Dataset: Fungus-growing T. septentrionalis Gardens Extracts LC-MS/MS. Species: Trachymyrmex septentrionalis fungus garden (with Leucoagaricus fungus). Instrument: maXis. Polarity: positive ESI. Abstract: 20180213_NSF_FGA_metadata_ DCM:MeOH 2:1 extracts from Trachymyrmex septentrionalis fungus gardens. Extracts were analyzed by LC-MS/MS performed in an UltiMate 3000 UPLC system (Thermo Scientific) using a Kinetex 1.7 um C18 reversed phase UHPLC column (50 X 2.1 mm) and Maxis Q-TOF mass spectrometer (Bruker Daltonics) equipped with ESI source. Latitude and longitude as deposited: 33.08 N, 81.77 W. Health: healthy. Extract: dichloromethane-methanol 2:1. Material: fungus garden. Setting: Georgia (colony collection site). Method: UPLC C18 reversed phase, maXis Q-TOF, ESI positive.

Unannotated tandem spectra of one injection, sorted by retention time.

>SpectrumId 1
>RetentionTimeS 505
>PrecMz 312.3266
102.091 [68]
114.090 [88]
135.120 [79]
144.137 [27]
158.160 [101]
164.147 [54]
169.992 [120]
184.857 [77]
186.186 [60]
188.083 [77]
201.200 [43]
219.874 [65]
226.227 [36]
231.859 [60]
242.243 [60]
253.118 [52]
283.175 [86]
310.194 [73]
310.310 [54]
312.330 [1000]
//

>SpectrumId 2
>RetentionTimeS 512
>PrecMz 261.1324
132.965 [99]
133.086 [105]
183.084 [131]
184.096 [109]
225.042 [88]
225.159 [118]
259.188 [124]
261.133 [1000]
//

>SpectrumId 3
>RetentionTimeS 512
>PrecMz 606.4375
187.148 [229]
189.132 [228]
190.121 [229]
216.138 [162]
217.122 [1000]
218.123 [301]
235.134 [609]
258.151 [782]
264.120 [257]
276.161 [868]
277.164 [290]
295.152 [209]
295.208 [623]
322.165 [642]
336.178 [871]
337.186 [375]
351.256 [195]
356.104 [174]
382.184 [253]
434.290 [363]
435.283 [167]
494.308 [197]
//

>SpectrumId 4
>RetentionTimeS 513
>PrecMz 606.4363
161.129 [117]
162.092 [116]
177.087 [117]
187.147 [116]
189.088 [125]
190.121 [115]
217.124 [459]
218.128 [186]
219.136 [136]
235.138 [156]
258.151 [404]
264.131 [106]
276.158 [810]
277.166 [260]
281.151 [104]
295.206 [1000]
322.166 [377]
323.169 [108]
336.182 [353]
337.184 [163]
434.289 [196]
606.432 [261]
//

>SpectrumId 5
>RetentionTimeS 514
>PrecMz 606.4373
121.103 [79]
149.096 [133]
189.128 [82]
190.123 [341]
217.124 [393]
217.160 [84]
235.132 [427]
258.149 [637]
276.159 [1000]
277.162 [198]
295.204 [661]
304.156 [89]
322.167 [686]
336.180 [508]
337.182 [95]
356.118 [93]
364.175 [78]
382.181 [98]
434.290 [364]
435.289 [169]
494.314 [91]
606.432 [343]
//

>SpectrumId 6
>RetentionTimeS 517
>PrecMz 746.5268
117.091 [202]
157.120 [67]
175.133 [147]
184.073 [434]
233.178 [248]
263.240 [93]
447.289 [137]
505.338 [181]
506.333 [114]
563.385 [106]
601.516 [172]
602.520 [340]
603.534 [1000]
604.536 [475]
605.546 [429]
606.552 [106]
621.423 [80]
622.423 [89]
677.444 [70]
679.460 [119]
737.510 [66]
738.531 [71]
//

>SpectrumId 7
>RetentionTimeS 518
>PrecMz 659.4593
119.995 [84]
239.090 [279]
292.151 [66]
333.144 [114]
333.213 [66]
334.135 [188]
353.207 [184]
355.227 [69]
357.239 [97]
381.275 [118]
386.230 [81]
417.264 [77]
435.205 [72]
463.290 [75]
465.329 [108]
487.314 [120]
547.338 [241]
577.450 [212]
599.442 [459]
600.440 [131]
656.474 [71]
659.462 [1000]
//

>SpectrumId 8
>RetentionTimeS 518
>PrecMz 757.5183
184.073 [731]
185.075 [68]
263.233 [25]
291.213 [25]
313.281 [24]
337.276 [51]
350.270 [29]
393.235 [22]
447.289 [20]
575.500 [1000]
576.503 [176]
757.523 [271]
//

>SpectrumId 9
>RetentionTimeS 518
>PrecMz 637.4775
123.100 [172]
206.121 [234]
223.145 [1000]
224.139 [198]
251.141 [449]
269.144 [471]
283.170 [188]
311.160 [291]
312.184 [168]
329.174 [191]
353.208 [705]
363.260 [240]
381.277 [602]
382.266 [279]
423.285 [265]
424.290 [211]
441.287 [369]
465.362 [215]
553.421 [288]
577.462 [308]
578.462 [246]
637.471 [194]
//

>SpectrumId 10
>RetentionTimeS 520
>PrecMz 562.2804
189.128 [26]
191.144 [34]
233.156 [53]
247.205 [1000]
248.207 [188]
249.213 [28]
339.229 [46]
356.114 [116]
381.273 [25]
395.294 [73]
562.280 [120]
//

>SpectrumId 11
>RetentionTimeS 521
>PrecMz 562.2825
115.073 [152]
123.116 [124]
147.118 [126]
151.135 [120]
184.074 [139]
191.143 [430]
231.176 [138]
232.176 [126]
233.147 [161]
247.202 [1000]
248.204 [289]
249.212 [136]
250.999 [120]
251.048 [178]
273.221 [123]
282.262 [133]
339.225 [173]
377.184 [172]
379.205 [151]
559.462 [144]
560.436 [124]
562.289 [377]
//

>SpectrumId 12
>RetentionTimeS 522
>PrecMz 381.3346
107.089 [136]
130.004 [136]
142.051 [133]
142.124 [216]
164.150 [166]
177.158 [169]
184.072 [168]
193.106 [149]
250.146 [133]
264.065 [146]
269.129 [133]
294.127 [138]
320.139 [161]
321.143 [716]
322.143 [208]
346.250 [258]
364.201 [570]
365.207 [304]
378.231 [146]
379.222 [1000]
379.363 [364]
381.336 [339]
//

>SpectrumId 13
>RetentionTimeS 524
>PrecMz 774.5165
124.989 [57]
124.998 [57]
184.073 [798]
238.113 [63]
263.241 [79]
294.102 [69]
306.169 [113]
332.140 [75]
334.164 [262]
394.989 [56]
434.238 [53]
575.505 [192]
576.507 [147]
577.521 [71]
621.417 [83]
712.479 [62]
714.492 [250]
715.489 [114]
771.551 [77]
772.446 [76]
772.502 [170]
774.513 [1000]
//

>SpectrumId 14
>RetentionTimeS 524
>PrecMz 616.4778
107.084 [374]
191.018 [288]
193.047 [582]
195.098 [538]
203.074 [291]
209.074 [224]
213.070 [441]
253.068 [281]
287.957 [391]
293.146 [224]
318.212 [227]
335.214 [254]
337.234 [321]
373.212 [405]
391.215 [431]
435.227 [234]
476.014 [237]
477.983 [241]
481.192 [251]
511.402 [258]
539.994 [278]
616.484 [1000]
//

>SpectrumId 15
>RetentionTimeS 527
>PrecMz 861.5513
163.111 [80]
205.122 [51]
219.175 [89]
267.124 [55]
415.174 [1000]
416.176 [230]
471.237 [892]
472.242 [234]
473.246 [64]
527.299 [795]
528.303 [284]
563.228 [217]
581.234 [151]
583.362 [64]
619.291 [122]
620.294 [65]
637.294 [90]
675.345 [99]
676.360 [87]
731.418 [117]
732.417 [64]
861.552 [66]
//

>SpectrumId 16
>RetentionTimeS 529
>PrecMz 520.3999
149.094 [158]
158.165 [62]
181.123 [57]
187.148 [59]
190.123 [95]
191.109 [270]
193.111 [64]
208.071 [53]
208.133 [69]
209.116 [94]
209.142 [95]
232.130 [130]
233.138 [91]
240.026 [60]
250.143 [1000]
251.147 [187]
278.133 [116]
279.139 [146]
284.291 [82]
296.151 [249]
408.275 [64]
520.394 [60]
//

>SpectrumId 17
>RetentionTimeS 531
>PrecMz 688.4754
194.189 [59]
216.099 [51]
234.148 [36]
245.130 [35]
253.172 [40]
262.136 [36]
290.142 [35]
308.147 [82]
309.150 [57]
310.154 [38]
350.158 [35]
516.327 [73]
517.325 [39]
572.392 [34]
575.518 [38]
576.345 [155]
626.437 [58]
628.446 [215]
629.453 [84]
630.469 [57]
686.451 [240]
688.471 [1000]
//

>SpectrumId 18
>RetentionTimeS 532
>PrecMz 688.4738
216.136 [78]
218.124 [41]
228.082 [39]
244.129 [61]
248.130 [41]
251.089 [64]
257.968 [41]
306.132 [43]
308.148 [99]
317.227 [64]
364.201 [51]
472.342 [50]
514.323 [48]
516.325 [156]
520.414 [41]
575.342 [57]
576.341 [200]
628.458 [177]
629.444 [57]
640.531 [47]
686.472 [212]
688.471 [1000]
//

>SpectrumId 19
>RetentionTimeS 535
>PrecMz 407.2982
161.135 [104]
173.133 [89]
177.072 [84]
181.063 [85]
187.111 [142]
188.108 [135]
195.060 [85]
201.168 [97]
215.179 [109]
220.092 [127]
221.099 [1000]
222.106 [144]
223.093 [97]
253.139 [88]
261.131 [181]
276.148 [85]
284.291 [79]
322.129 [125]
322.317 [90]
373.336 [94]
405.257 [98]
407.292 [447]
//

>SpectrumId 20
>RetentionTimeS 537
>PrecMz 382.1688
102.090 [38]
112.071 [34]
147.080 [41]
159.120 [40]
161.102 [39]
165.980 [184]
166.985 [116]
167.978 [142]
199.935 [34]
199.966 [1000]
200.969 [143]
201.961 [125]
202.969 [30]
210.144 [35]
213.069 [30]
253.198 [42]
289.060 [32]
300.306 [52]
340.358 [145]
341.355 [32]
365.237 [32]
365.259 [32]
//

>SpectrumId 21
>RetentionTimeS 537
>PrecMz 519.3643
109.065 [176]
125.082 [151]
184.073 [154]
191.106 [183]
192.112 [174]
207.169 [115]
250.143 [117]
251.050 [117]
279.216 [108]
296.156 [158]
308.117 [131]
363.178 [163]
372.156 [113]
377.200 [129]
394.132 [195]
407.236 [399]
408.250 [133]
438.865 [124]
517.336 [324]
517.389 [140]
517.461 [181]
519.367 [1000]
//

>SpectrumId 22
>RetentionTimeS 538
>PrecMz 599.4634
95.084 [146]
116.093 [109]
124.089 [102]
157.096 [122]
177.091 [223]
193.161 [132]
217.080 [119]
228.971 [129]
234.945 [116]
309.178 [116]
319.201 [108]
371.313 [163]
376.188 [224]
383.289 [108]
414.316 [111]
429.204 [143]
436.243 [122]
490.310 [169]
491.320 [129]
527.472 [128]
597.381 [102]
599.460 [1000]
//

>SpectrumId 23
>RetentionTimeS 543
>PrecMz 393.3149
110.104 [117]
121.101 [112]
134.094 [195]
159.121 [116]
173.094 [208]
183.121 [102]
198.135 [107]
199.104 [161]
225.164 [155]
228.163 [103]
238.218 [101]
253.153 [134]
253.171 [98]
268.147 [149]
268.182 [1000]
269.187 [208]
312.321 [167]
322.260 [179]
323.263 [108]
324.241 [123]
391.234 [98]
393.314 [592]
//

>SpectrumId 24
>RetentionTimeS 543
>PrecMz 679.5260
125.062 [144]
251.136 [153]
279.137 [486]
303.235 [137]
335.202 [371]
353.207 [219]
391.259 [1000]
392.270 [229]
393.279 [146]
409.266 [196]
410.272 [143]
465.330 [201]
483.345 [231]
493.411 [139]
498.277 [175]
521.399 [587]
567.388 [219]
596.468 [209]
620.442 [136]
675.943 [214]
677.417 [247]
679.528 [346]
//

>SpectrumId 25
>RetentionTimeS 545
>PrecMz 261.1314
115.969 [72]
117.964 [112]
184.108 [87]
188.069 [109]
189.115 [112]
191.131 [54]
203.053 [55]
261.131 [1000]
//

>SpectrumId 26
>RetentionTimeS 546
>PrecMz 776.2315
167.055 [144]
184.074 [273]
207.034 [136]
223.064 [360]
281.053 [222]
285.006 [258]
297.088 [134]
299.071 [247]
300.073 [272]
341.020 [268]
355.070 [1000]
356.074 [671]
357.069 [335]
359.020 [219]
371.099 [306]
416.044 [170]
429.086 [180]
445.117 [139]
503.104 [163]
575.515 [264]
576.498 [187]
774.535 [133]
//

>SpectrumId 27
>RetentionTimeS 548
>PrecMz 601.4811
107.078 [137]
177.080 [151]
193.121 [124]
213.012 [110]
257.246 [106]
260.129 [131]
321.236 [102]
323.232 [93]
325.287 [83]
331.184 [107]
337.194 [80]
355.268 [81]
363.308 [97]
418.260 [84]
431.266 [106]
436.257 [94]
505.401 [119]
557.479 [150]
558.022 [102]
599.393 [87]
599.429 [91]
601.481 [1000]
//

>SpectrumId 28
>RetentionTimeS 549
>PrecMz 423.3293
111.109 [73]
124.089 [61]
139.025 [60]
144.089 [79]
147.089 [58]
167.053 [114]
167.093 [76]
181.069 [276]
183.112 [68]
195.083 [66]
195.098 [94]
196.088 [74]
203.149 [95]
204.145 [72]
210.167 [68]
223.116 [255]
224.121 [58]
237.130 [354]
293.193 [202]
295.242 [60]
335.244 [232]
423.328 [1000]
//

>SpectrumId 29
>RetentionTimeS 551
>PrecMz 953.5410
107.053 [68]
149.060 [125]
163.113 [100]
205.126 [143]
347.204 [45]
415.178 [151]
471.237 [98]
563.228 [1000]
564.234 [261]
565.243 [67]
619.291 [386]
620.295 [298]
675.356 [432]
676.355 [261]
677.356 [53]
711.274 [56]
729.288 [87]
731.414 [286]
732.421 [130]
767.331 [61]
768.345 [60]
785.346 [50]
//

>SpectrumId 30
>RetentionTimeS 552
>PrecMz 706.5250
152.080 [149]
177.091 [117]
179.110 [117]
199.119 [108]
231.173 [118]
235.004 [141]
306.157 [146]
307.133 [163]
327.082 [171]
337.212 [138]
370.162 [227]
419.267 [191]
436.275 [116]
464.264 [112]
482.277 [484]
483.289 [151]
548.397 [141]
594.397 [691]
638.277 [113]
702.520 [114]
704.517 [144]
706.520 [1000]
//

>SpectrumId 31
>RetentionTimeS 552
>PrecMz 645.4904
173.134 [36]
177.090 [1000]
178.087 [63]
191.107 [58]
193.120 [406]
209.154 [63]
227.108 [39]
237.149 [32]
249.141 [29]
265.179 [234]
266.186 [42]
309.204 [230]
337.231 [186]
378.233 [47]
381.178 [29]
397.297 [31]
406.224 [33]
425.320 [38]
469.354 [84]
497.376 [33]
643.488 [28]
645.485 [42]
//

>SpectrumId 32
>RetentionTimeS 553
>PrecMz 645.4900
145.091 [61]
177.087 [1000]
178.092 [113]
190.122 [119]
193.120 [469]
240.135 [70]
245.095 [61]
263.135 [66]
265.181 [62]
266.182 [59]
286.142 [204]
304.153 [131]
309.203 [121]
337.237 [189]
360.215 [85]
361.220 [66]
378.226 [132]
379.229 [82]
406.224 [111]
469.346 [60]
490.350 [63]
536.326 [63]
//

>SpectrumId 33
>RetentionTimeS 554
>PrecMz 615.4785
121.066 [71]
123.080 [71]
151.073 [164]
167.070 [105]
169.050 [143]
169.089 [57]
177.088 [1000]
178.093 [61]
179.033 [58]
179.069 [48]
193.120 [476]
195.069 [295]
196.069 [63]
197.082 [48]
223.060 [190]
240.196 [48]
241.067 [237]
309.201 [101]
310.200 [55]
337.236 [269]
338.237 [61]
469.351 [84]
//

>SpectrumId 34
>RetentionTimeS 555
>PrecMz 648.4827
177.086 [281]
188.110 [114]
190.123 [345]
245.121 [235]
276.162 [123]
286.144 [997]
287.143 [198]
304.156 [587]
305.158 [130]
322.166 [373]
332.220 [242]
342.205 [132]
350.160 [157]
360.227 [206]
378.228 [1000]
379.230 [226]
406.223 [534]
407.230 [217]
434.283 [124]
462.285 [189]
490.351 [256]
648.482 [279]
//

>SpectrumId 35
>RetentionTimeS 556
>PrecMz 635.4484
111.083 [47]
137.028 [37]
138.052 [36]
183.123 [51]
188.108 [48]
219.140 [47]
253.075 [39]
257.226 [44]
303.243 [59]
307.038 [43]
323.252 [40]
411.194 [121]
521.310 [271]
522.339 [64]
522.494 [37]
523.324 [180]
525.323 [33]
615.371 [45]
632.458 [34]
632.545 [42]
633.435 [906]
635.445 [1000]
//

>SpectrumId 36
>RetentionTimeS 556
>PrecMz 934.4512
123.120 [266]
242.917 [240]
285.919 [520]
299.935 [1000]
300.945 [242]
301.947 [391]
315.933 [231]
317.948 [292]
325.940 [303]
503.126 [291]
505.149 [355]
522.153 [225]
552.270 [542]
553.275 [271]
599.507 [949]
600.502 [418]
621.499 [328]
636.203 [600]
637.199 [315]
769.377 [326]
785.376 [248]
916.433 [300]
//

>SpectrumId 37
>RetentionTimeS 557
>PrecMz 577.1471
145.104 [57]
159.120 [68]
167.991 [59]
187.113 [441]
187.146 [55]
188.118 [71]
201.163 [81]
215.177 [81]
228.139 [74]
243.175 [279]
244.166 [57]
261.133 [55]
296.255 [64]
310.312 [55]
340.103 [55]
354.097 [256]
382.179 [59]
410.162 [1000]
411.163 [330]
412.161 [164]
575.481 [68]
577.144 [191]
//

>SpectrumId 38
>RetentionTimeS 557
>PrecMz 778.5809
95.082 [8]
124.999 [10]
169.106 [10]
184.076 [141]
184.139 [10]
207.058 [8]
215.104 [9]
265.141 [8]
305.150 [11]
348.292 [8]
355.174 [9]
497.335 [12]
520.343 [11]
598.522 [14]
719.537 [10]
733.855 [8]
760.566 [9]
775.535 [23]
776.509 [14]
776.562 [8]
777.071 [9]
778.583 [1000]
//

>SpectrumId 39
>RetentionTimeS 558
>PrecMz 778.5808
184.074 [29]
342.224 [5]
348.286 [7]
496.321 [5]
599.511 [5]
719.510 [6]
778.579 [1000]
//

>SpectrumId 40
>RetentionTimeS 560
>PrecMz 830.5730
199.203 [88]
204.125 [71]
218.011 [154]
234.111 [84]
236.028 [719]
305.170 [88]
311.249 [97]
332.155 [98]
334.161 [121]
352.169 [185]
549.287 [71]
575.485 [83]
575.523 [136]
599.507 [154]
718.432 [106]
719.462 [104]
770.553 [208]
771.562 [137]
827.601 [84]
828.557 [542]
829.028 [86]
830.571 [1000]
//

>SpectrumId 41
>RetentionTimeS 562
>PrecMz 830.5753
97.100 [47]
236.027 [184]
260.170 [42]
279.116 [41]
288.163 [49]
290.178 [33]
306.172 [36]
317.152 [35]
334.164 [176]
352.174 [38]
353.177 [73]
575.504 [56]
598.411 [40]
621.489 [34]
656.435 [39]
710.524 [35]
711.532 [33]
768.532 [68]
770.546 [182]
771.559 [169]
828.570 [96]
830.572 [1000]
//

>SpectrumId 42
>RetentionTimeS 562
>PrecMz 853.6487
121.066 [202]
138.102 [161]
165.052 [179]
217.103 [234]
237.222 [172]
280.016 [163]
283.018 [209]
298.135 [193]
319.205 [193]
332.152 [189]
334.168 [910]
335.171 [269]
344.197 [179]
352.180 [1000]
353.181 [215]
370.196 [166]
409.771 [176]
519.359 [172]
524.323 [163]
649.466 [208]
851.558 [164]
853.650 [331]
//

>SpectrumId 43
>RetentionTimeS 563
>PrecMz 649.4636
95.076 [39]
177.162 [40]
185.080 [44]
195.070 [73]
212.063 [50]
213.079 [134]
294.140 [45]
304.155 [117]
322.162 [54]
336.214 [36]
350.169 [42]
365.192 [56]
425.212 [59]
426.227 [47]
477.317 [88]
535.332 [44]
536.348 [39]
537.339 [247]
538.349 [41]
589.448 [77]
647.447 [427]
649.464 [1000]
//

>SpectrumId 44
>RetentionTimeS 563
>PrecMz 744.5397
121.105 [80]
123.120 [96]
153.049 [87]
184.072 [85]
231.104 [82]
244.135 [91]
253.120 [85]
306.116 [92]
332.150 [101]
460.280 [111]
520.279 [91]
606.557 [91]
631.400 [110]
632.409 [298]
636.416 [92]
682.487 [86]
682.537 [84]
684.509 [84]
741.488 [125]
742.454 [146]
742.519 [269]
744.531 [1000]
//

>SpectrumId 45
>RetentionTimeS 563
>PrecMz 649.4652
121.066 [37]
167.067 [40]
185.080 [49]
195.067 [43]
213.071 [137]
214.084 [35]
286.142 [51]
294.134 [121]
295.141 [34]
378.230 [66]
406.226 [36]
423.199 [35]
425.220 [76]
477.314 [41]
535.325 [198]
536.323 [65]
537.340 [205]
538.341 [77]
589.441 [87]
590.454 [43]
647.443 [410]
649.465 [1000]
//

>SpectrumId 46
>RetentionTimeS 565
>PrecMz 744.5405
207.131 [35]
251.090 [52]
265.240 [41]
290.133 [80]
305.168 [46]
308.148 [126]
309.157 [37]
415.033 [41]
520.312 [35]
572.391 [68]
573.378 [38]
602.508 [39]
605.535 [55]
632.412 [60]
666.516 [42]
682.508 [37]
684.515 [185]
685.525 [56]
686.515 [35]
741.484 [44]
742.512 [145]
744.535 [1000]
//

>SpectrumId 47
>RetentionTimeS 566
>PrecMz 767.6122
116.080 [122]
123.084 [117]
133.096 [127]
135.079 [125]
151.040 [137]
184.074 [575]
210.161 [118]
244.131 [188]
253.086 [113]
272.158 [140]
290.100 [125]
300.248 [120]
308.149 [1000]
317.210 [140]
326.150 [163]
353.227 [120]
382.223 [122]
541.292 [127]
561.541 [132]
666.546 [136]
705.489 [118]
767.619 [185]
//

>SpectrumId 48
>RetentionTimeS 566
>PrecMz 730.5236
133.104 [170]
165.147 [195]
174.072 [159]
179.104 [199]
184.072 [342]
194.127 [161]
250.145 [192]
262.114 [148]
269.075 [152]
293.169 [473]
294.148 [211]
294.179 [279]
312.134 [204]
368.317 [141]
378.270 [298]
401.243 [140]
575.421 [186]
576.500 [152]
589.521 [401]
590.524 [216]
591.534 [185]
730.521 [1000]
//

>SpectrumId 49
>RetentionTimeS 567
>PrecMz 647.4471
149.062 [79]
165.055 [123]
193.045 [129]
199.113 [64]
211.061 [789]
212.068 [86]
212.089 [75]
213.074 [220]
222.157 [103]
303.162 [97]
304.158 [102]
363.171 [91]
423.195 [85]
474.294 [155]
475.303 [388]
476.301 [107]
477.316 [119]
535.323 [242]
587.429 [346]
588.430 [77]
589.430 [108]
647.444 [1000]
//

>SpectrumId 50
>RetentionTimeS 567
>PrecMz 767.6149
104.107 [93]
141.099 [102]
184.073 [217]
192.005 [105]
195.106 [110]
218.155 [92]
244.132 [272]
255.155 [99]
277.074 [105]
290.141 [300]
308.150 [1000]
309.152 [290]
319.135 [112]
326.157 [115]
339.287 [85]
420.292 [86]
424.269 [131]
438.249 [91]
576.493 [122]
597.445 [93]
707.634 [93]
767.609 [207]
//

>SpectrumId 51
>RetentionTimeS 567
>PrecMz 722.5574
164.041 [60]
174.125 [63]
216.139 [68]
217.134 [82]
218.152 [72]
234.152 [127]
235.161 [58]
244.132 [133]
245.134 [93]
251.088 [127]
262.147 [396]
272.126 [73]
280.154 [73]
288.127 [151]
290.137 [424]
294.137 [69]
308.149 [1000]
309.156 [222]
354.048 [65]
452.336 [59]
467.233 [70]
720.515 [72]
//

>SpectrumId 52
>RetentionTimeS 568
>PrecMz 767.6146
120.970 [131]
171.068 [185]
174.099 [150]
178.107 [133]
184.071 [449]
211.068 [139]
214.034 [131]
215.180 [144]
228.089 [142]
237.169 [142]
244.131 [130]
262.139 [137]
290.143 [185]
308.151 [1000]
309.146 [167]
321.093 [158]
338.125 [130]
340.211 [205]
398.141 [128]
453.203 [149]
764.600 [163]
767.607 [559]
//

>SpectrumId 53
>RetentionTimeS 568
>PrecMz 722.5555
120.964 [68]
174.126 [86]
216.138 [223]
244.132 [193]
244.159 [74]
245.136 [143]
246.144 [73]
249.128 [98]
251.088 [259]
262.143 [451]
263.148 [75]
269.101 [128]
280.148 [93]
281.159 [80]
288.124 [88]
290.139 [384]
308.148 [1000]
309.150 [150]
319.126 [69]
340.208 [66]
568.421 [76]
719.511 [147]
//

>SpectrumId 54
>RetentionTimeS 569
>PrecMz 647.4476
126.063 [71]
211.060 [193]
212.062 [144]
226.221 [69]
251.047 [97]
267.159 [77]
279.080 [82]
286.151 [121]
312.168 [78]
313.259 [68]
317.205 [92]
378.206 [69]
423.190 [100]
423.252 [69]
469.358 [72]
475.281 [74]
476.303 [97]
535.318 [247]
536.322 [155]
571.528 [82]
587.418 [150]
647.447 [1000]
//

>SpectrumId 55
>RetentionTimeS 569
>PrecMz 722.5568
108.091 [75]
216.129 [56]
217.124 [76]
218.148 [102]
234.154 [82]
235.143 [63]
244.135 [100]
245.137 [132]
246.148 [93]
251.092 [625]
262.145 [444]
272.127 [58]
278.137 [77]
280.155 [113]
288.126 [159]
290.139 [333]
306.130 [95]
308.150 [1000]
309.146 [212]
324.145 [60]
550.419 [58]
554.403 [56]
//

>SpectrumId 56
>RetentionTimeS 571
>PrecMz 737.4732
111.077 [50]
127.106 [53]
163.153 [53]
164.013 [47]
219.216 [66]
234.156 [47]
245.224 [69]
251.133 [53]
263.237 [56]
266.242 [47]
280.155 [61]
290.143 [90]
308.153 [225]
575.341 [52]
575.424 [240]
595.472 [90]
599.506 [1000]
600.512 [196]
693.427 [47]
735.457 [77]
735.501 [57]
737.475 [733]
//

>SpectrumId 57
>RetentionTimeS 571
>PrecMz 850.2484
217.106 [313]
223.063 [245]
225.056 [84]
266.996 [92]
281.050 [153]
286.013 [137]
299.060 [320]
300.059 [180]
341.009 [88]
342.010 [89]
355.071 [1000]
356.072 [488]
357.069 [205]
359.030 [386]
371.098 [314]
372.100 [100]
415.033 [109]
429.091 [377]
431.081 [76]
445.127 [139]
649.483 [79]
847.558 [76]
//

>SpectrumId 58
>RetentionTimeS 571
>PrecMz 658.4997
167.134 [14]
225.069 [17]
233.198 [14]
300.271 [14]
306.239 [18]
320.105 [27]
414.237 [16]
421.348 [15]
432.237 [56]
433.241 [40]
434.253 [89]
435.256 [30]
544.304 [16]
544.363 [220]
545.375 [34]
546.378 [286]
547.385 [86]
548.390 [15]
549.343 [27]
656.412 [18]
656.489 [398]
658.502 [1000]
//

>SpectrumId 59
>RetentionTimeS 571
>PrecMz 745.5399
96.088 [71]
109.100 [121]
121.104 [74]
184.073 [76]
235.129 [82]
334.053 [67]
350.272 [90]
460.262 [161]
467.381 [74]
525.273 [65]
572.389 [124]
573.399 [88]
578.483 [68]
600.512 [190]
602.517 [76]
603.552 [69]
630.401 [96]
632.405 [94]
683.490 [93]
684.538 [103]
742.527 [124]
745.542 [1000]
//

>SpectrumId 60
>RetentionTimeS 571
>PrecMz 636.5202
150.091 [89]
151.095 [91]
163.115 [109]
190.124 [232]
191.107 [96]
192.138 [273]
193.086 [103]
193.139 [96]
216.105 [135]
218.115 [164]
220.099 [240]
221.101 [118]
225.078 [82]
236.128 [225]
246.107 [111]
262.109 [672]
263.110 [127]
264.124 [1000]
264.194 [61]
265.129 [177]
280.123 [97]
281.120 [60]
//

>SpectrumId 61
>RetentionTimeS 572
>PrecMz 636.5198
107.049 [50]
150.092 [51]
163.114 [151]
165.129 [75]
190.124 [216]
191.124 [56]
192.139 [266]
193.143 [55]
208.136 [47]
216.101 [48]
218.117 [109]
220.098 [189]
220.132 [53]
236.129 [124]
246.113 [92]
262.106 [243]
263.112 [103]
264.124 [1000]
265.128 [163]
280.122 [46]
327.078 [72]
579.368 [57]
//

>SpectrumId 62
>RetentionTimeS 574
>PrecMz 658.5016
137.092 [9]
218.806 [7]
227.097 [7]
261.177 [7]
265.122 [9]
322.130 [21]
416.236 [23]
417.241 [10]
432.236 [10]
434.250 [52]
435.254 [20]
437.227 [7]
544.360 [14]
545.366 [9]
546.375 [201]
546.690 [9]
547.379 [76]
548.384 [24]
549.337 [10]
549.384 [7]
656.490 [41]
658.505 [1000]
//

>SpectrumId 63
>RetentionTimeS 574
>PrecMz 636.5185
107.044 [38]
150.090 [130]
151.095 [44]
163.111 [103]
165.132 [57]
168.107 [37]
190.125 [273]
190.997 [42]
192.137 [159]
193.140 [52]
218.119 [130]
234.119 [30]
236.129 [209]
246.108 [31]
251.044 [43]
262.108 [39]
264.123 [1000]
265.126 [86]
282.134 [45]
327.080 [120]
453.215 [133]
579.357 [68]
//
